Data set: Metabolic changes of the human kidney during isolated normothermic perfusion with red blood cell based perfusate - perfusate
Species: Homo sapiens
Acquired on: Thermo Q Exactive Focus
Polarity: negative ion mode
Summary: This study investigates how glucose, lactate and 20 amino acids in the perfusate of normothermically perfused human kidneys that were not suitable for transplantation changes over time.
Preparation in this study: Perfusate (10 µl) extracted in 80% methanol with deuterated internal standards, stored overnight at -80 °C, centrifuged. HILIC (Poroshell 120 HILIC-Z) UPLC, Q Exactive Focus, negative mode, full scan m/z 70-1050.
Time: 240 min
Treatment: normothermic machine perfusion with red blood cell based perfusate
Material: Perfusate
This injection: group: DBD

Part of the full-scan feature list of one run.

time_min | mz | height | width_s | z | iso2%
0.28 | 149.944 | 2.6e5 | 1 | - | -
0.28 | 127.897 | 2.5e5 | 1 | - | -
0.28 | 272.883 | 2.5e5 | 2 | - | -
0.28 | 100.985 | 1.9e5 | 1 | - | -
0.28 | 146.908 | 1.4e5 | 1 | - | -
0.28 | 339.926 | 1.2e5 | 4 | - | -
0.28 | 160.892 | 8.5e4 | 2 | - | -
0.28 | 555.153 | 7.8e4 | 1 | - | -
0.28 | 156.894 | 7.7e4 | 2 | - | -
0.28 | 98.967 | 6.8e4 | 1 | - | -
0.28 | 144.975 | 6.6e4 | 1 | - | -
0.28 | 143.915 | 6.3e4 | 56 | - | -
0.28 | 167.983 | 6.2e4 | 2 | - | -
0.28 | 103.956 | 5.6e4 | 1 | - | -
0.28 | 164.895 | 5.4e4 | 2 | - | -
0.28 | 168.980 | 5.1e4 | 1 | - | -
0.28 | 273.883 | 5.0e4 | 2 | - | -
0.28 | 158.893 | 4.7e4 | 2 | - | -
0.28 | 155.046 | 4.4e4 | 9 | - | -
0.28 | 154.014 | 4.4e4 | 3 | - | -
0.28 | 184.994 | 3.3e4 | 4 | - | -
0.28 | 272.062 | 3.0e4 | 1 | - | -
0.28 | 549.035 | 3.0e4 | 8 | - | -
0.28 | 130.931 | 2.6e5 | 2 | - | -
0.28 | 154.942 | 2.2e5 | 1 | - | -
0.28 | 187.051 | 7.6e4 | 21 | - | -
0.28 | 238.912 | 5.2e4 | 1 | - | -
0.28 | 376.856 | 5.1e4 | 1 | - | -
0.29 | 135.945 | 2.5e5 | 1 | - | -
0.29 | 174.015 | 2.2e5 | 1 | - | -
0.29 | 250.891 | 2.2e5 | 1 | - | -
0.29 | 337.905 | 2.1e5 | 1 | - | -
0.29 | 218.852 | 1.7e5 | 2 | - | -
0.29 | 264.968 | 1.6e5 | 1 | - | -
0.29 | 94.005 | 1.3e5 | 2 | - | -
0.29 | 158.911 | 1.3e5 | 2 | - | -
0.29 | 183.004 | 1.3e5 | 2 | - | -
0.29 | 138.019 | 1.2e5 | 5 | - | -
0.29 | 198.904 | 1.1e5 | 2 | - | -
0.29 | 300.979 | 1.1e5 | 2 | - | -
